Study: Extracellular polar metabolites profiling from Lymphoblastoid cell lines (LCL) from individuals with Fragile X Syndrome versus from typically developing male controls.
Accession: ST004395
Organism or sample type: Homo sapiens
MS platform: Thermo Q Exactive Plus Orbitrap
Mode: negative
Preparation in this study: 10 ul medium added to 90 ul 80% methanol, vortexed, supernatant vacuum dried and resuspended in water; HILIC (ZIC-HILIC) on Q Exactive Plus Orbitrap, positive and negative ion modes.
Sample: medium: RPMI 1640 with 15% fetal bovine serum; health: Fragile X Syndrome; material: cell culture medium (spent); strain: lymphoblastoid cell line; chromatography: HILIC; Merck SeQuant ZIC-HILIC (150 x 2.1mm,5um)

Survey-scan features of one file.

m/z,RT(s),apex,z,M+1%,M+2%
92.024,14,1.1e6,1,6,-
106.040,15,1.5e7,-,-,-
90.008,15,8.5e5,-,-,-
94.979,23,1.0e6,-,-,-
92.024,26,1.0e6,-,-,-
106.040,30,1.5e7,-,-,-
80.964,31,6.1e5,-,-,-
94.979,40,9.7e5,-,-,-
82.040,40,6.7e5,-,-,-
94.979,45,9.4e5,-,-,-
90.008,46,8.7e5,1,5,-
122.035,46,7.9e5,-,-,-
106.040,53,1.1e7,-,-,-
94.979,53,9.1e5,-,-,-
136.050,58,7.5e5,-,-,-
80.964,58,5.9e5,-,-,-
106.040,62,1.5e7,-,-,-
91.029,62,2.2e6,-,-,-
92.024,62,1.2e6,-,-,-
99.019,62,7.0e5,-,-,-
110.035,62,6.9e5,-,-,-
80.964,69,5.4e5,-,-,-
106.040,72,1.4e7,-,-,-
81.044,75,8.3e5,-,-,-
80.964,77,5.9e5,-,-,-
106.040,83,1.3e7,-,-,-
146.965,84,7.2e5,-,-,-
80.964,96,5.8e5,-,-,-
146.965,97,7.6e5,-,-,-
91.029,101,2.2e6,-,-,-
106.040,103,1.7e7,-,-,-
92.024,103,1.3e6,-,-,-
90.008,103,9.0e5,1,6,6
93.008,103,5.9e5,-,-,-
94.979,104,1.0e6,-,-,-
273.127,112,3.9e6,2,28,-
259.111,113,6.4e5,2,21,-
473.283,113,6.4e5,1,32,5
339.200,115,9.8e5,1,19,5
325.184,116,2.7e6,1,19,4
265.148,116,7.3e5,1,14,4
311.169,116,2.7e6,1,18,4
297.153,117,1.0e6,1,17,5
327.233,117,6.7e5,1,23,-
283.264,118,1.0e7,1,20,2
281.249,118,4.2e6,1,19,1
303.233,118,6.9e5,1,25,3
279.233,118,5.8e5,1,17,-
255.233,119,1.6e7,1,18,1
248.080,120,1.3e6,2,29,-
253.217,120,1.0e6,1,17,8
227.201,121,1.1e6,1,14,-
236.096,122,4.6e5,1,10,7
353.049,124,5.3e5,1,22,3
199.170,125,1.2e6,1,15,-
171.138,128,8.0e5,1,12,-
230.996,129,1.3e6,1,8,5
157.122,131,3.0e6,1,10,-
498.290,132,9.8e5,1,29,4
192.048,133,2.1e7,1,12,4
433.017,133,8.3e5,1,25,6
333.091,134,1.1e7,1,16,4
289.102,134,4.3e6,1,17,4
667.191,134,1.3e6,1,38,11
584.357,134,4.7e5,1,28,6
641.211,135,5.3e5,1,33,10
143.107,136,2.0e6,1,8,-
556.326,138,5.8e5,1,29,7
187.006,139,3.4e6,1,9,4
307.112,139,1.2e7,1,16,4
229.134,139,1.1e6,1,15,-
370.108,139,5.0e5,1,18,4
92.024,141,1.1e6,-,-,-
242.176,142,5.6e5,1,18,-
448.307,142,1.1e6,1,29,5
129.091,143,8.2e5,-,-,-
514.285,145,4.3e5,1,29,-
129.055,148,1.4e7,1,7,-
182.045,148,2.5e6,1,8,-
92.024,148,1.4e6,-,-,-
90.008,148,9.0e5,-,-,-
285.126,148,7.4e5,1,18,-
289.119,148,1.3e6,1,16,-
245.129,148,7.9e5,1,12,-
372.156,148,6.1e5,1,25,3
526.165,149,8.9e6,1,29,4
262.579,149,2.4e6,2,32,-
202.108,149,1.0e6,-,-,-
115.075,149,9.7e5,1,7,-
80.964,149,5.7e5,-,-,-
236.093,149,4.9e5,1,14,9
626.091,149,4.6e5,1,37,13
429.628,149,4.2e5,2,41,-
452.096,149,5.5e5,1,22,6
172.990,154,1.7e6,1,6,4
192.066,162,3.1e6,1,10,-
146.965,162,6.9e5,-,-,-
106.040,164,1.2e7,-,-,-
92.024,167,1.5e6,-,-,-
98.023,168,5.6e5,-,-,-
188.985,174,7.2e5,-,-,-
82.040,177,1.0e6,-,-,-
94.979,178,1.1e6,-,-,-
178.050,187,3.9e6,-,-,-
90.008,191,1.1e6,1,5,8
121.039,191,7.3e5,-,-,-
176.020,193,5.8e5,-,-,-
80.964,193,5.3e5,-,-,-
353.049,193,1.1e7,1,21,4
94.979,194,1.0e6,-,-,-
161.045,199,1.0e6,-,-,-
121.039,199,7.6e5,1,8,-
106.040,207,1.6e7,-,-,-
83.024,209,3.9e6,-,-,-
92.024,209,1.4e6,-,-,-
81.044,209,8.5e5,-,-,-
98.023,209,5.3e5,-,-,-
183.066,210,6.8e5,1,10,-
80.964,222,6.0e5,-,-,-
168.066,229,1.5e6,1,11,-
106.040,232,1.5e7,-,-,-
92.024,232,1.3e6,-,-,-
204.066,236,7.8e5,1,10,-
111.019,236,6.2e5,-,-,-
111.019,245,1.2e6,1,5,-
106.040,246,1.9e7,1,6,-
132.056,246,4.5e6,-,-,-
87.007,246,3.9e6,-,-,-
109.039,246,3.7e6,-,-,-
91.029,246,2.3e6,-,-,-
134.035,246,1.7e6,1,6,-
130.040,246,1.6e6,1,7,-
105.045,246,1.5e6,1,8,78
133.051,246,1.5e6,-,-,-
92.024,246,1.4e6,-,-,-
136.050,246,1.3e6,1,8,-
94.979,246,1.2e6,-,-,-
122.035,246,1.2e6,-,-,-
150.066,246,1.1e6,1,9,-
90.008,246,1.1e6,-,-,-
144.056,246,7.7e5,1,7,-
146.071,246,7.0e5,-,-,-
149.046,246,6.6e5,-,-,-
103.039,252,6.9e5,-,-,-
289.102,254,5.9e5,-,-,-
178.050,255,4.7e6,1,9,-
87.007,257,1.0e7,1,4,2
80.964,257,6.0e5,-,-,-
87.007,261,9.5e6,-,-,-
94.979,267,1.4e6,-,-,-
218.103,269,9.6e6,1,10,-
389.027,270,5.9e5,-,-,-
228.126,271,4.9e6,-,-,-
318.028,271,6.4e5,1,15,-
90.008,272,8.0e5,-,-,-
451.027,273,1.3e6,-,-,-
112.050,274,4.7e5,-,-,-
309.108,274,1.0e6,-,-,-
230.137,274,6.3e5,1,7,-
351.102,275,4.3e5,1,19,-
307.112,277,2.3e7,1,15,1
229.134,277,3.8e6,-,-,-
117.033,277,4.8e5,-,-,-
196.072,278,7.3e5,1,10,-
703.212,278,4.6e5,1,47,18
109.039,279,3.0e6,-,-,-
273.125,279,6.8e5,-,-,-
685.201,280,7.8e5,1,37,12
121.051,281,1.4e6,1,5,-
92.024,281,1.3e6,-,-,-
82.028,281,1.1e6,-,-,-
166.017,284,2.8e6,1,5,-
80.964,284,6.7e5,-,-,-
112.050,285,3.4e6,1,5,-
181.050,285,3.3e6,1,10,-
109.039,288,2.6e6,-,-,-
89.023,294,3.3e6,-,-,-
144.065,294,5.9e5,-,-,-
142.050,294,4.4e5,-,-,-
83.024,295,2.2e6,-,-,-
91.029,295,1.4e6,-,-,-
148.050,295,9.9e5,-,-,-
216.088,295,5.5e5,1,10,-
164.071,297,6.5e6,1,10,-
194.905,299,1.1e6,-,-,-
116.927,302,2.7e6,-,-,-
94.979,304,2.5e6,-,-,-
89.023,305,2.1e8,-,-,-
88.996,308,8.3e5,-,-,-
89.030,308,5.7e5,-,-,-
89.018,308,5.0e5,-,-,-
89.023,311,6.1e8,-,-,-
146.965,311,1.4e6,-,-,-
106.040,312,1.8e7,-,-,-
131.035,312,2.6e6,-,-,-
148.050,312,1.5e6,-,-,-
90.008,312,1.3e6,-,-,-
105.044,312,1.2e6,-,-,-
71.012,312,6.0e5,-,-,-
89.050,314,1.6e6,-,-,-
106.040,315,1.9e7,-,-,-
109.039,315,3.4e6,-,-,-
243.899,315,1.6e6,-,-,-
89.017,315,1.2e6,-,-,-
136.050,315,1.2e6,-,-,-
107.024,315,1.0e6,-,-,-
108.019,315,7.0e5,-,-,-
202.073,315,5.9e5,-,-,-
228.088,315,4.4e5,-,-,-
245.895,315,5.2e5,1,2,-
130.086,317,2.7e6,-,-,-
71.012,317,8.9e5,-,-,-
89.023,318,7.6e8,1,3,1
187.041,318,3.8e7,1,7,-
186.045,318,9.0e6,1,8,30
87.007,319,3.8e6,1,6,12
89.027,321,1.6e6,-,-,-
89.028,321,1.6e6,-,-,-
221.012,321,5.6e5,-,-,-
89.037,321,4.6e5,-,-,-
89.030,322,9.8e5,-,-,-
189.045,322,4.5e5,-,-,-
89.026,324,3.8e6,-,-,-
146.965,324,3.6e6,-,-,-
103.039,324,6.7e5,-,-,-
131.089,325,1.6e6,-,-,-
76.969,325,8.2e5,-,-,-
115.919,325,5.2e5,-,-,-
244.897,325,5.1e5,-,-,-
89.023,327,2.5e8,-,-,-
145.051,327,3.0e6,-,-,-
161.912,327,2.1e6,-,-,-
131.035,327,1.9e6,-,-,-
157.051,327,1.7e6,-,-,-
118.040,327,1.5e6,-,-,-
171.067,327,1.5e6,1,11,-
121.051,327,1.4e6,-,-,-
133.051,327,1.4e6,1,7,21
134.035,327,1.3e6,-,-,-
92.024,327,1.2e6,-,-,-
105.044,327,1.2e6,-,-,-
122.035,327,9.7e5,-,-,-
107.043,327,8.6e5,-,-,-
175.062,327,7.8e5,-,-,-
198.078,327,6.8e5,-,-,-
144.055,327,6.5e5,-,-,-
93.008,327,6.2e5,-,-,-
149.046,327,5.6e5,-,-,-
82.040,327,5.6e5,-,-,-
172.062,327,5.5e5,-,-,-
146.071,327,5.3e5,-,-,-
184.062,327,5.1e5,-,-,-
187.062,327,4.8e5,-,-,-
133.039,327,4.4e5,-,-,-
213.089,327,4.4e5,-,-,-
116.024,327,4.4e5,-,-,-
161.046,327,4.4e5,-,-,-
130.086,328,2.4e7,-,-,-
221.012,328,6.0e5,-,-,-
94.979,331,3.1e6,-,-,-
116.927,331,1.7e6,-,-,-
80.964,331,6.1e5,-,-,-
128.027,334,1.2e6,-,-,-
213.012,334,7.8e5,-,-,-
94.979,335,3.5e6,-,-,-
89.023,337,8.6e7,-,-,-
116.927,337,2.4e6,-,-,-
89.023,338,7.6e7,-,-,-
121.051,338,1.2e6,-,-,-
98.023,338,1.1e6,-,-,-
128.047,338,6.3e5,-,-,-
121.040,338,5.3e5,-,-,-
126.904,339,2.7e6,-,-,-
128.029,339,2.4e6,-,-,-
159.067,339,1.1e6,-,-,-
136.050,339,1.1e6,-,-,-
209.949,339,9.6e5,-,-,-
150.066,339,7.5e5,-,-,-
128.026,339,7.4e5,-,-,-
123.055,339,7.2e5,-,-,-
177.077,339,6.4e5,-,-,-
111.019,339,6.2e5,-,-,-
430.084,339,5.0e5,1,22,-
95.024,339,4.4e5,-,-,-
128.044,339,4.3e5,-,-,-
227.960,341,2.0e7,-,-,-
279.060,341,3.6e6,1,10,-
145.051,341,3.6e6,-,-,-
228.960,341,1.8e6,1,17,-
148.050,341,1.7e6,-,-,-
163.061,341,1.2e6,-,-,-
122.035,341,1.2e6,-,-,-
186.078,341,1.0e6,-,-,-
162.066,341,7.5e5,-,-,-
81.044,341,7.4e5,-,-,-
108.019,341,7.3e5,-,-,-
189.077,341,6.8e5,-,-,-
107.024,341,6.4e5,-,-,-
173.082,341,6.2e5,-,-,-
187.062,341,6.1e5,-,-,-
100.932,341,5.7e5,-,-,-
202.073,341,5.2e5,-,-,-
110.035,341,5.0e5,-,-,-
119.024,341,4.8e5,-,-,-
216.088,341,4.5e5,-,-,-
138.066,341,4.5e5,-,-,-
225.966,341,1.0e6,-,-,-
128.034,342,4.4e8,1,6,1
129.031,342,1.5e6,-,-,-
229.958,342,5.8e5,-,-,-
94.979,344,3.6e6,-,-,-
257.078,344,2.5e6,1,12,-
150.016,344,1.0e6,-,-,-
131.089,345,1.8e6,-,-,-
128.042,345,5.5e5,-,-,-
89.023,346,5.3e7,-,-,-
82.028,348,1.1e6,-,-,-
128.019,348,4.2e5,-,-,-
130.086,349,2.8e7,-,-,-
107.035,349,4.8e6,-,-,-
76.969,349,1.0e6,-,-,-
89.020,349,4.2e5,-,-,-
94.979,352,4.0e6,-,-,-
213.012,352,7.6e5,-,-,-
148.043,354,2.1e6,-,-,-
126.018,354,9.4e5,-,-,-
89.023,355,4.1e7,-,-,-
203.082,355,1.9e6,1,12,-
144.029,355,1.4e6,1,6,-
146.045,359,6.6e5,-,-,-
124.990,361,1.4e6,-,-,-
189.040,362,4.6e6,1,8,-
147.066,364,6.1e5,-,-,-
220.975,365,7.8e5,-,-,-
130.040,365,6.8e5,1,8,-
89.023,366,3.1e7,-,-,-
121.049,368,1.1e6,1,6,-
89.023,372,2.6e7,-,-,-
109.039,377,2.0e6,-,-,-
83.024,377,1.6e6,-,-,-
121.051,377,7.1e5,-,-,-
150.066,377,5.8e5,-,-,-
243.062,378,1.2e6,1,10,-
80.964,378,5.2e5,-,-,-
89.023,381,2.9e7,-,-,-
106.040,382,9.8e6,-,-,-
107.035,382,5.8e6,-,-,-
132.055,382,2.7e6,-,-,-
131.035,382,1.6e6,-,-,-
130.040,382,1.2e6,1,7,-
118.040,382,1.2e6,1,5,-
121.051,382,9.9e5,-,-,-
175.062,382,5.9e5,-,-,-
172.062,382,4.7e5,-,-,-
151.025,384,7.9e6,1,6,-
108.019,385,4.6e5,-,-,-
250.951,387,9.7e5,-,-,-
90.008,387,7.4e5,-,-,-
150.017,387,7.0e5,1,9,21
89.023,391,2.6e7,-,-,-
80.964,392,5.7e5,-,-,-
116.070,394,6.9e6,1,6,-
195.905,395,4.2e5,-,-,-
194.905,397,2.7e6,-,-,-
105.018,403,4.4e5,-,-,-
80.964,404,5.5e5,-,-,-
89.023,405,2.2e7,-,-,-
115.058,407,7.0e5,1,9,-
105.018,408,6.7e5,-,-,-
114.055,410,1.5e7,-,-,-
179.055,410,1.0e6,-,-,-
146.965,410,6.7e5,-,-,-
100.932,410,4.2e5,-,-,-
149.045,411,4.2e5,-,-,-
180.066,413,5.4e6,1,10,-
151.060,413,1.6e6,1,7,-
202.048,413,4.5e5,-,-,-
76.969,414,1.0e6,-,-,-
383.122,414,4.3e5,1,20,4
250.986,415,4.5e5,-,-,-
109.039,417,1.7e6,-,-,-
92.024,417,7.3e5,-,-,-
89.023,420,1.6e7,-,-,-
116.927,424,5.8e6,-,-,-
117.927,425,7.0e5,-,-,-
242.051,425,6.1e5,1,8,-
89.023,427,1.7e7,-,-,-
135.029,428,1.5e7,1,5,-
323.079,428,1.5e6,1,12,3
83.024,428,1.2e6,-,-,-
278.981,428,8.7e5,1,11,-
105.044,428,5.5e5,-,-,-
136.050,428,5.2e5,-,-,-
135.893,428,5.2e5,-,-,-
89.023,431,1.7e7,-,-,-
75.007,431,4.6e5,-,-,-
94.979,433,4.0e6,-,-,-
80.915,433,3.8e6,-,-,-
78.917,433,3.5e6,-,-,-
258.982,433,2.9e6,1,7,93
